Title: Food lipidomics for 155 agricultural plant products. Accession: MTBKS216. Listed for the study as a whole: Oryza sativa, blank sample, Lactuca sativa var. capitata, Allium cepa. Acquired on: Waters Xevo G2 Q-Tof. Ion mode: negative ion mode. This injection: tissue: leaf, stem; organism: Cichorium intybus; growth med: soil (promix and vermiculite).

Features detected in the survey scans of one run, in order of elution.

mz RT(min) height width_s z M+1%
162.837 1.71 2.2e2 4 - -
206.975 1.71 2.2e2 3 - -
883.469 1.72 2.3e2 2 - -
669.434 1.72 2.0e2 2 - -
197.806 1.72 5.4e2 2 - -
210.949 1.73 3.5e2 3 - -
257.819 1.73 2.9e2 9 - -
162.842 1.73 2.0e2 3 - -
320.712 1.73 2.8e2 2 - -
381.230 1.74 3.1e2 2 - -
671.467 1.74 5.5e2 6 - -
158.975 1.74 3.7e2 5 - -
564.335 1.74 3.7e2 3 - -
144.923 1.75 2.1e2 3 - -
773.427 1.76 2.3e2 1 - -
195.811 1.76 5.4e2 3 - -
669.452 1.77 2.5e2 4 - -
261.892 1.77 1.6e2 4 - -
551.299 1.80 3.2e2 3 - -
322.714 1.80 2.3e2 5 - -
653.371 1.83 5.5e2 3 - -
689.353 1.83 3.6e2 2 - -
206.972 1.83 3.0e2 3 - -
770.439 1.83 2.5e2 4 - -
672.457 1.83 2.1e2 3 - -
769.428 1.84 2.9e2 3 - -
597.312 1.84 2.8e2 6 - -
701.381 1.84 1.8e2 2 - -
813.361 1.84 1.6e2 3 - -
210.946 1.84 3.2e2 4 - -
197.804 1.85 3.5e2 3 - -
723.434 1.85 3.4e2 5 - -
716.368 1.85 2.3e2 1 - -
162.842 1.85 1.9e2 3 - -
197.812 1.85 3.7e2 4 - -
469.334 1.85 2.0e2 2 - -
223.837 1.86 3.5e2 3 - -
160.845 1.86 3.1e2 1 - -
779.387 1.86 3.2e2 3 - -
423.257 1.86 1.7e2 2 - -
221.841 1.86 5.6e2 2 - -
255.823 1.86 3.0e2 2 - -
255.827 1.87 4.2e2 3 - -
693.451 1.87 3.4e2 2 - -
515.322 1.87 3.0e2 3 - -
132.867 1.87 2.8e2 4 - -
767.417 1.87 4.0e2 2 - -
779.363 1.87 2.6e2 2 - -
578.322 1.88 2.6e2 3 - -
683.406 1.88 1.9e2 2 - -
158.973 1.88 6.3e2 6 - -
551.304 1.88 4.6e2 2 - -
784.423 1.88 3.0e2 2 - -
553.298 1.88 2.7e2 1 - -
137.010 1.88 2.0e2 3 - -
697.491 1.88 2.0e2 5 - -
109.042 1.89 5.8e2 6 - -
144.881 1.89 3.8e2 1 - -
101.933 1.89 1.6e2 5 - -
261.891 1.89 1.6e2 2 - -
695.462 1.90 4.9e2 4 1 41
865.494 1.90 1.7e2 2 - -
106.041 1.90 1.6e2 2 - -
195.812 1.90 5.1e2 2 - -
694.469 1.90 3.0e2 2 - -
320.715 1.90 2.9e2 5 - -
757.399 1.90 1.6e2 3 - -
693.442 1.91 3.2e2 2 - -
669.450 1.91 2.9e2 2 - -
255.826 1.93 2.2e2 2 - -
540.332 1.93 5.3e2 2 - -
160.845 1.94 2.3e2 2 - -
721.437 1.94 4.5e2 2 - -
672.476 1.94 2.3e2 4 - -
540.323 1.94 4.9e2 2 - -
257.823 1.95 4.0e2 2 - -
784.423 1.96 3.5e2 2 - -
221.845 1.96 6.8e2 4 - -
158.976 1.96 4.2e2 3 - -
261.893 1.96 2.9e2 4 - -
697.480 1.96 2.0e2 3 1 45
478.298 1.97 3.6e2 1 - -
721.407 1.98 4.1e2 2 - -
134.037 1.98 2.1e2 4 - -
769.437 1.98 1.5e2 3 - -
885.473 1.98 1.5e2 2 - -
695.472 1.98 5.2e2 2 - -
255.822 1.98 3.7e2 5 - -
106.043 1.98 2.7e2 2 - -
197.809 1.99 6.2e2 5 - -
174.957 2.00 2.2e2 2 - -
784.476 2.00 3.0e2 2 - -
566.345 2.00 1.9e2 4 - -
158.970 2.01 3.6e2 1 - -
257.822 2.01 2.5e2 2 - -
210.952 2.01 3.0e2 3 - -
324.714 2.01 2.3e2 2 - -
127.047 2.02 1.7e2 1 - -
261.895 2.02 4.1e2 2 - -
162.836 2.02 1.5e2 3 - -
